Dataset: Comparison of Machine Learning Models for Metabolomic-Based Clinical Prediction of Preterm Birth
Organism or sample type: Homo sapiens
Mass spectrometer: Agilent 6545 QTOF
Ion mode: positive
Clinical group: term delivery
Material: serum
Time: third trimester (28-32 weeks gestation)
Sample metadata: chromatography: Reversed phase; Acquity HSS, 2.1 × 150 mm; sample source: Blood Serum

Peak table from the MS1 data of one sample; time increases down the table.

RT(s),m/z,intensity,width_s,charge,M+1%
307,189.088,3.4e3,3,1,11
307,984.082,8.8e2,12,-,-
307,167.106,7.1e2,4,-,-
307,213.146,8.4e2,3,-,-
307,171.101,6.4e2,9,-,-
308,207.062,1.9e3,3,1,20
308,545.284,1.1e3,5,2,46
308,594.361,7.3e2,4,-,-
308,990.587,6.5e2,15,-,-
309,483.292,8.5e2,4,1,37
309,353.105,7.6e2,3,-,-
309,233.114,8.0e2,8,-,-
309,426.213,7.1e2,4,-,-
310,226.968,6.4e2,8,-,-
310,157.133,2.7e3,3,-,-
310,671.677,9.3e2,4,3,100
311,267.994,1.7e3,7,-,-
311,163.549,1.1e3,3,-,-
311,143.035,7.7e2,4,-,-
311,287.145,2.0e3,11,-,-
311,247.093,8.0e2,4,-,-
312,406.215,2.6e3,3,2,29
312,165.102,1.1e3,3,-,-
312,567.297,1.0e3,6,2,57
312,405.208,2.2e3,8,-,-
312,187.084,1.5e3,4,-,-
312,164.104,1.4e3,4,-,-
312,240.120,3.8e3,4,-,-
312,436.258,1.8e3,7,-,-
312,267.156,1.7e3,4,-,-
312,224.126,1.1e3,3,-,-
312,314.128,7.4e2,4,-,-
312,413.176,7.3e2,4,-,-
312,430.299,6.9e2,6,-,-
313,253.104,1.9e3,5,-,-
313,131.085,1.2e3,3,-,-
313,553.318,1.1e3,5,1,27
313,285.129,3.4e3,4,1,12
313,188.083,1.3e3,3,-,-
314,135.044,2.1e3,3,-,-
314,263.124,8.8e2,4,-,-
314,107.512,1.4e3,4,-,-
314,291.111,4.6e3,10,-,-
315,207.158,3.6e3,10,1,13
315,217.106,1.2e3,4,-,-
315,208.130,6.2e2,7,-,-
315,255.120,4.4e3,4,1,14
315,123.057,2.9e3,9,-,-
315,316.172,1.0e3,5,-,-
315,131.107,7.7e2,8,-,-
315,403.192,1.1e3,3,-,-
315,491.489,6.4e2,5,-,-
316,130.122,1.5e3,4,-,-
316,240.149,1.4e3,3,-,-
316,318.195,1.2e3,8,-,-
316,283.114,1.9e3,5,-,-
316,324.169,1.3e3,4,-,-
316,728.748,1.1e3,4,2,68
316,725.742,7.5e2,3,2,61
316,589.310,7.2e2,5,2,70
316,295.150,1.4e3,15,1,20
316,428.229,1.2e3,4,2,47
316,731.757,9.4e2,5,2,74
317,739.739,6.6e2,3,2,72
317,386.240,9.2e2,4,-,-
317,497.308,7.8e2,7,-,-
318,321.130,3.1e3,7,1,16
318,353.119,2.3e3,3,1,22
318,389.179,6.6e2,7,-,-
318,597.343,6.4e2,5,-,-
318,611.323,8.4e2,5,-,-
318,227.088,6.7e2,4,-,-
319,223.072,7.4e2,8,-,-
319,430.175,1.3e3,6,1,22
320,327.140,2.8e3,4,1,15
320,449.234,1.6e3,7,-,-
320,287.124,8.5e2,4,-,-
320,450.241,1.4e3,4,2,37
320,186.148,9.9e2,4,-,-
320,257.135,2.4e3,4,1,13
321,267.156,4.4e3,4,1,15
321,231.023,1.1e3,4,-,-
321,223.093,2.4e3,5,-,-
321,236.125,6.3e2,3,-,-
322,221.114,1.5e3,5,-,-
322,293.135,1.1e3,9,-,-
322,245.114,2.5e3,3,1,14
322,189.095,6.8e2,10,-,-
323,243.119,1.9e3,3,-,-
324,447.218,1.2e3,4,-,-
324,215.065,2.2e3,9,1,18
324,472.255,1.2e3,3,2,53
324,209.048,9.8e2,9,-,-
324,153.090,8.8e2,12,-,-
324,225.109,1.5e3,4,-,-
324,174.185,6.8e2,3,-,-
324,305.135,6.8e2,9,-,-
325,277.140,7.2e2,8,-,-
325,263.148,6.9e2,4,-,-
325,197.116,1.6e3,3,-,-
